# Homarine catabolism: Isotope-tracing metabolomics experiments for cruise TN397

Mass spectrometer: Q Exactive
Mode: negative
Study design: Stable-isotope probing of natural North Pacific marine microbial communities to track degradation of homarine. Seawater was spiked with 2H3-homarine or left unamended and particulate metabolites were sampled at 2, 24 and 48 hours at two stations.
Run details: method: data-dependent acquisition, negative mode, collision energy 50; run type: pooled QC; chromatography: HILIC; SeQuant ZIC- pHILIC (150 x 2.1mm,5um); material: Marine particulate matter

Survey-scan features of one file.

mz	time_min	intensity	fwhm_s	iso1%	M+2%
80.964	1.85	4.0e5	12	-	-
61.017	1.85	2.9e5	1	-	-
122.035	1.85	2.2e5	1	-	-
138.019	1.85	1.8e5	6	-	-
131.070	1.86	3.0e5	2	-	-
122.035	1.86	2.4e5	1	-	-
219.052	1.87	7.9e4	6	-	-
135.044	1.88	3.3e5	1	-	-
61.017	1.89	4.1e5	1	-	-
131.070	1.89	3.3e5	4	9	8
93.033	1.89	2.8e5	15	10	-
248.766	1.89	8.5e4	4	-	-
213.043	1.89	7.3e4	4	-	-
157.086	1.90	1.2e5	22	-	-
122.035	1.90	2.4e5	2	-	-
215.118	1.90	9.0e4	12	-	-
143.070	1.93	1.2e5	6	-	-
136.051	1.93	3.4e5	13	-	-
122.035	1.93	2.3e5	2	-	-
61.002	1.93	8.0e4	2	-	-
98.966	1.94	1.7e5	22	-	-
173.118	1.94	1.2e5	6	-	-
136.048	1.94	7.3e4	5	-	-
61.036	1.95	7.8e4	3	-	-
130.040	1.95	3.1e5	3	-	-
245.103	1.96	1.1e5	9	-	-
61.017	1.97	4.0e5	2	-	-
61.017	1.97	3.0e5	3	-	-
61.115	1.97	2.0e5	2	-	-
119.060	2.00	1.3e5	21	-	-
121.051	2.00	4.2e5	10	-	-
130.040	2.00	4.0e5	9	-	-
82.029	2.00	3.8e5	14	-	-
122.035	2.00	2.7e5	2	6	-
114.935	2.01	1.8e5	2	-	-
96.959	2.01	3.6e5	9	-	-
115.039	2.02	1.7e5	6	-	-
80.964	2.02	3.9e5	33	-	-
162.902	2.03	1.0e5	6	-	-
116.927	2.04	1.1e5	47	-	-
199.061	2.04	1.1e5	5	-	-
122.035	2.05	2.4e5	3	8	-
114.935	2.05	2.2e5	3	-	-
61.017	2.06	3.4e5	3	-	-
248.765	2.06	7.9e4	3	-	-
136.016	2.07	1.2e5	5	-	-
135.044	2.07	1.0e5	3	-	-
151.039	2.08	4.1e5	5	-	-
61.115	2.08	1.6e5	7	-	-
105.045	2.09	5.2e5	8	-	-
114.935	2.09	1.9e5	2	-	-
133.040	2.09	1.0e5	4	-	-
82.029	2.11	4.3e5	5	-	-
86.024	2.11	3.2e5	29	-	-
108.039	2.11	9.5e4	2	-	-
61.017	2.12	4.5e5	1	-	-
96.959	2.14	3.0e5	1	-	-
193.108	2.14	1.2e5	6	13	-
91.021	2.14	3.7e5	2	-	-
96.959	2.15	3.2e5	3	-	-
156.996	2.16	7.2e4	5	-	-
61.002	2.18	1.1e5	3	-	-
92.032	2.18	8.4e4	17	-	-
82.029	2.18	4.8e5	8	-	-
123.055	2.18	3.7e5	22	-	-
117.020	2.18	7.2e4	5	-	-
136.051	2.19	4.1e5	13	6	-
116.024	2.19	1.9e5	4	-	-
201.124	2.19	1.8e5	11	-	-
134.071	2.19	1.7e5	19	-	-
104.024	2.19	1.4e5	4	-	-
208.110	2.20	3.1e5	8	-	-
150.001	2.20	2.4e5	4	-	-
105.045	2.21	5.5e5	7	-	-
114.935	2.21	2.1e5	9	-	-
152.986	2.21	7.7e4	6	-	-
92.021	2.22	4.8e5	4	-	-
130.040	2.22	4.4e5	10	11	-
93.018	2.22	3.2e5	3	-	-
107.024	2.22	2.6e5	9	-	-
76.987	2.22	2.1e5	2	-	-
61.115	2.22	1.9e5	3	-	-
283.119	2.22	1.1e5	8	-	-
91.956	2.22	1.4e5	4	-	-
159.102	2.22	1.2e5	4	-	-
123.033	2.23	1.4e5	3	-	-
210.049	2.23	8.9e4	4	-	-
61.017	2.24	3.6e5	1	-	-
124.990	2.24	7.6e4	4	-	-
111.008	2.24	1.3e5	4	-	-
265.130	2.25	4.9e5	4	13	-
96.969	2.25	4.2e5	6	-	-
93.033	2.25	3.6e5	6	-	-
245.067	2.25	8.0e4	4	-	-
61.001	2.25	3.3e5	5	-	-
187.061	2.26	1.5e5	11	-	-
208.612	2.26	8.9e4	6	-	-
129.055	2.26	3.5e5	2	9	-
96.959	2.26	3.4e5	5	-	-
173.045	2.26	1.0e5	10	-	-
99.044	2.27	1.5e5	3	-	-
127.003	2.27	1.5e5	2	-	-
221.068	2.27	1.4e5	2	-	-
231.135	2.27	1.3e5	3	-	-
258.146	2.27	1.2e5	3	-	-
113.023	2.27	7.8e4	3	-	-
357.062	2.27	4.1e5	3	19	-
187.108	2.27	2.5e5	3	-	-
117.055	2.27	2.4e5	5	-	-
172.061	2.27	2.1e5	3	-	-
207.102	2.27	1.6e5	3	-	-
186.113	2.27	1.6e5	2	-	-
119.016	2.27	1.4e5	2	-	-
157.086	2.27	1.1e5	3	-	-
101.023	2.27	1.1e5	3	-	-
187.097	2.27	1.0e5	2	-	-
114.019	2.27	1.0e5	10	-	-
201.077	2.27	8.9e4	4	-	-
146.045	2.27	7.7e4	3	-	-
219.081	2.27	7.2e4	3	-	-
61.996	2.28	2.9e5	2	-	-
99.008	2.28	2.6e5	3	-	-
61.115	2.28	1.9e5	1	-	-
251.104	2.28	7.9e4	3	-	-
145.086	2.28	7.6e4	3	-	-
289.093	2.28	1.8e5	4	-	-
143.034	2.28	1.5e5	3	-	-
215.100	2.28	8.9e4	4	-	-
121.075	2.29	1.8e5	3	-	-
131.070	2.29	8.0e4	3	-	-
95.024	2.29	3.6e5	27	-	-
122.035	2.29	3.4e5	14	-	-
108.056	2.29	2.4e5	18	-	-
217.119	2.29	1.8e5	3	-	-
93.045	2.29	1.4e5	5	-	-
112.051	2.29	1.3e5	1	-	-
160.062	2.29	9.4e4	4	-	-
109.051	2.29	9.3e4	1	-	-
202.073	2.29	8.9e4	1	-	-
148.062	2.29	8.6e4	7	-	-
213.012	2.29	8.4e4	3	-	-
110.071	2.29	7.9e4	2	-	-
112.039	2.29	7.8e4	3	-	-
216.089	2.29	7.5e4	4	-	-
105.045	2.30	5.2e5	8	-	-
118.040	2.30	4.0e5	11	6	-
119.024	2.30	1.2e5	5	-	-
108.039	2.30	1.1e5	3	-	-
110.043	2.30	9.7e4	14	-	-
137.035	2.30	2.2e5	5	-	-
61.017	2.31	3.2e5	3	-	-
81.045	2.32	4.3e5	1	-	-
96.959	2.33	5.2e5	11	-	-
169.098	2.33	1.5e5	33	-	-
87.044	2.33	3.1e5	7	-	-
61.002	2.35	8.4e4	2	-	-
74.993	2.35	8.9e4	19	-	-
90.970	2.35	8.8e4	17	-	-
61.996	2.36	2.0e5	2	-	-
114.935	2.37	1.6e5	3	-	-
162.893	2.37	9.7e4	17	-	-
122.024	2.37	4.9e5	7	-	-
248.767	2.39	9.0e4	6	-	-
112.998	2.39	7.9e4	38	-	-
114.935	2.40	1.5e5	2	-	-
61.017	2.41	5.4e5	2	-	-
61.017	2.42	3.8e5	3	6	5
61.017	2.42	5.3e5	4	5	-
114.935	2.42	1.3e5	1	-	-
81.045	2.43	4.5e5	9	-	-
105.045	2.44	3.6e5	5	-	-
82.029	2.46	3.8e5	5	-	-
105.045	2.51	3.6e5	2	-	-
114.935	2.51	1.7e5	5	-	-
96.959	2.52	3.1e5	2	-	-
61.017	2.52	3.6e5	2	-	-
91.021	2.54	3.0e5	42	-	-
61.017	2.55	4.8e5	4	-	-
114.935	2.55	2.2e5	3	-	-
81.045	2.56	4.9e5	6	-	-
66.008	2.56	2.5e5	2	-	-
76.987	2.56	2.0e5	1	-	-
105.045	2.57	4.5e5	9	-	-
96.969	2.57	4.5e5	16	-	-
121.051	2.57	3.7e5	4	-	-
82.029	2.57	3.7e5	20	6	-
123.055	2.57	3.5e5	14	-	-
124.051	2.57	3.1e5	19	-	-
86.024	2.57	3.0e5	58	-	-
115.039	2.57	1.9e5	19	-	-
137.035	2.57	7.5e4	24	-	-
61.996	2.58	2.2e5	3	-	-
114.935	2.58	2.8e5	4	-	-
61.001	2.58	1.8e5	3	-	-
116.933	2.59	1.4e5	31	-	-
80.964	2.63	3.7e5	5	-	-
98.966	2.63	1.7e5	25	-	-
61.115	2.63	1.7e5	2	-	-
337.906	2.63	9.7e4	11	-	-
96.969	2.64	4.4e5	27	-	-
61.017	2.64	4.3e5	2	-	-
80.964	2.66	3.7e5	6	-	-
118.040	2.67	3.3e5	5	-	-
103.039	2.67	8.4e4	6	-	-
61.017	2.68	3.7e5	2	-	-
95.024	2.68	2.9e5	6	-	-
114.935	2.69	2.7e5	6	-	-
81.045	2.71	4.6e5	2	-	-
81.045	2.73	4.7e5	1	-	-
107.024	2.73	1.6e5	3	-	-
136.051	2.73	3.0e5	9	-	-
98.024	2.73	1.3e5	13	-	-
102.055	2.74	1.9e5	104	-	-
61.017	2.74	4.2e5	3	-	-
61.017	2.75	3.7e5	2	-	-
114.935	2.77	2.2e5	1	-	-
123.067	2.79	8.6e4	5	-	-
136.051	2.80	3.2e5	5	-	-
96.959	2.80	1.8e5	3	-	-
103.039	2.80	1.2e5	19	-	-
114.935	2.80	2.2e5	5	-	-
61.115	2.80	1.3e5	1	-	-
133.991	2.80	7.2e4	12	-	-
81.045	2.81	4.9e5	6	-	-
98.966	2.82	1.7e5	22	-	-
61.017	2.87	4.7e5	2	4	-
248.766	2.87	7.2e4	2	-	-
114.935	2.89	2.4e5	9	-	-
105.045	2.89	5.3e5	18	-	-
119.060	2.90	9.4e4	4	-	-
61.996	2.90	2.1e5	1	-	-
81.045	2.91	4.7e5	1	-	-
61.001	2.92	1.1e5	2	-	-
122.035	2.92	2.6e5	11	-	-
87.044	2.94	3.4e5	31	-	-
80.964	2.94	3.7e5	22	-	-
81.045	2.95	5.5e5	5	-	-
122.035	2.95	2.4e5	3	6	-
61.001	2.96	2.6e5	15	-	-
61.996	2.96	2.1e5	3	-	-
61.017	2.97	5.0e5	1	-	-
82.029	2.98	4.2e5	13	-	-
111.055	2.98	3.3e5	42	8	-
118.040	2.98	3.2e5	20	-	-
122.035	2.98	3.0e5	1	-	-
76.987	2.98	2.3e5	2	-	-
123.067	2.98	1.0e5	8	-	-
105.045	2.99	5.4e5	21	-	-
121.051	2.99	4.4e5	8	-	-
133.051	2.99	3.8e5	21	-	-
124.051	2.99	3.1e5	15	-	-
107.024	2.99	2.3e5	15	-	-
121.040	2.99	1.5e5	48	-	-
119.060	2.99	1.0e5	4	-	-
112.051	2.99	7.9e4	8	-	-
61.115	2.99	1.5e5	7	-	-
137.035	2.99	1.1e5	9	-	-
61.017	3.00	2.4e5	4	-	-
87.044	3.00	3.6e5	6	-	-
61.017	3.01	4.3e5	1	-	-
61.996	3.01	2.4e5	2	-	-
114.935	3.05	2.2e5	2	-	-
81.045	3.07	5.0e5	2	-	-
107.043	3.07	5.3e5	5	-	-
96.969	3.07	4.0e5	17	-	-
61.017	3.07	3.9e5	2	-	-
118.040	3.07	3.2e5	15	-	-
122.035	3.07	2.5e5	10	-	-
119.060	3.07	1.0e5	13	-	-
248.767	3.07	9.2e4	3	-	-
93.045	3.07	8.4e4	24	-	-
116.927	3.07	7.7e4	17	-	-
125.035	3.11	3.7e5	21	-	-
82.029	3.11	3.7e5	6	-	-
137.035	3.12	1.3e5	11	-	-
61.002	3.13	9.0e4	4	-	-
114.935	3.14	2.1e5	1	-	-
87.044	3.15	3.5e5	23	-	-
116.933	3.15	1.1e5	59	-	-
114.935	3.15	2.2e5	5	-	-
61.017	3.17	3.0e5	2	-	-
81.045	3.18	5.2e5	6	-	-
124.051	3.18	3.2e5	12	-	-
122.035	3.18	2.4e5	1	-	-
61.017	3.18	2.6e5	1	-	-
82.029	3.18	3.5e5	6	-	-
122.035	3.22	2.8e5	1	-	-
81.045	3.23	5.3e5	3	-	-
80.964	3.23	3.2e5	6	-	-
122.035	3.24	2.3e5	2	-	-
61.017	3.25	3.8e5	1	-	-
61.115	3.25	1.3e5	6	-	-
110.975	3.26	2.0e5	14	-	-
61.017	3.27	4.8e5	3	-	-
122.035	3.27	2.3e5	1	-	-
114.935	3.27	1.9e5	1	-	-
91.021	3.28	2.2e5	172	-	-
122.024	3.28	2.6e5	10	-	-
98.966	3.30	1.5e5	21	-	-
61.115	3.30	1.3e5	1	-	-
116.927	3.30	7.1e4	38	-	-
122.035	3.31	2.3e5	2	-	-
61.001	3.31	2.0e5	2	-	-
121.051	3.32	4.3e5	19	-	-
84.950	3.33	2.0e5	13	-	-
133.059	3.33	9.2e4	4	-	-
121.051	3.33	4.5e5	1	-	-
118.040	3.33	3.6e5	6	-	-
80.964	3.33	3.3e5	7	-	-
89.013	3.33	1.6e5	12	-	-
248.766	3.33	1.1e5	3	-	-
105.982	3.33	9.8e4	2	-	-
122.071	3.33	8.0e4	3	-	-
190.073	3.33	7.9e4	27	-	-
82.953	3.34	4.6e5	7	-	-
249.178	3.34	7.6e4	3	-	-
110.043	3.34	8.9e4	30	-	-
82.029	3.35	4.0e5	9	-	-
76.987	3.35	2.4e5	1	-	-
122.024	3.35	3.5e5	8	-	-
114.019	3.35	8.9e4	36	-	-
122.035	3.35	2.7e5	1	-	-
82.953	3.37	4.7e5	6	-	-
158.046	3.39	7.5e4	15	-	-
122.035	3.39	3.0e5	3	-	-
162.078	3.39	1.1e5	21	-	-
112.051	3.39	1.1e5	20	-	-
146.035	3.39	8.1e4	21	-	-
121.051	3.40	5.0e5	5	-	-
131.035	3.40	4.4e5	29	7	22
90.009	3.40	2.8e5	21	-	-
150.066	3.40	2.6e5	33	-	-
107.024	3.40	2.3e5	28	-	-
92.032	3.40	1.1e5	12	-	-
135.055	3.40	9.8e4	18	-	-
95.060	3.40	9.0e4	17	-	-
161.046	3.40	8.9e4	15	-	-
187.062	3.40	7.7e4	10	-	-
202.073	3.40	7.2e4	11	-	-
165.077	3.40	7.2e4	26	-	-
118.040	3.40	3.5e5	16	-	-
89.013	3.40	2.0e5	18	-	-
130.040	3.40	4.8e5	21	8	-
283.264	3.40	3.4e5	266	-	-
114.935	3.40	2.3e5	8	-	-
134.071	3.40	1.9e5	25	-	-
123.067	3.40	1.3e5	21	-	-
94.040	3.40	9.8e4	9	-	-
184.062	3.40	8.3e4	17	-	-
186.078	3.41	2.3e5	22	12	9
115.029	3.41	8.1e4	3	-	-
80.964	3.42	3.4e5	4	-	-
96.969	3.42	3.8e5	24	-	-
248.767	3.42	7.2e4	3	-	-
61.017	3.44	4.0e5	3	-	-
82.029	3.44	3.8e5	4	-	-
122.035	3.44	2.6e5	2	-	-
84.027	3.44	7.7e4	21	-	-
80.964	3.45	3.0e5	4	-	-
61.002	3.47	1.1e5	2	-	-
122.035	3.50	3.1e5	3	-	-
87.044	3.50	3.0e5	5	-	-
160.062	3.50	9.4e4	17	-	-
174.078	3.50	9.4e4	20	-	-
121.051	3.50	4.8e5	12	-	-
66.008	3.50	3.0e5	3	-	-
108.019	3.50	1.8e5	21	-	-
135.067	3.50	1.8e5	21	-	-
84.019	3.50	1.3e5	21	-	-
98.035	3.50	9.6e4	19	-	-
79.029	3.50	7.4e4	13	-	-
104.024	3.50	1.1e5	5	-	-
109.051	3.51	7.2e4	3	-	-
103.039	3.52	2.2e5	18	-	-
95.024	3.52	3.5e5	34	-	-
86.024	3.52	3.0e5	34	-	-
138.066	3.52	2.6e5	19	-	-
99.019	3.52	1.9e5	71	-	-
114.935	3.53	2.3e5	4	-	-
122.035	3.54	2.6e5	2	-	-
148.062	3.54	8.3e4	19	-	-
122.035	3.55	3.1e5	1	-	-
61.017	3.56	4.8e5	3	-	-
61.036	3.57	7.2e4	11	-	-
82.029	3.58	4.5e5	3	-	-
122.035	3.58	2.5e5	3	-	-
98.024	3.60	1.5e5	79	-	-
61.017	3.60	4.2e5	3	-	-
134.046	3.60	8.0e4	5	-	-
130.040	3.60	3.4e5	3	-	-
115.039	3.60	3.1e5	18	-	-
87.008	3.60	2.3e5	35	-	-
248.767	3.60	9.2e4	3	-	-
114.935	3.61	2.0e5	7	-	-
122.035	3.62	2.8e5	1	-	-
248.766	3.65	1.0e5	3	-	-
61.001	3.66	2.0e5	1	-	-
61.017	3.67	4.6e5	2	-	-
148.062	3.67	8.2e4	2	-	-
122.035	3.68	2.4e5	5	-	-
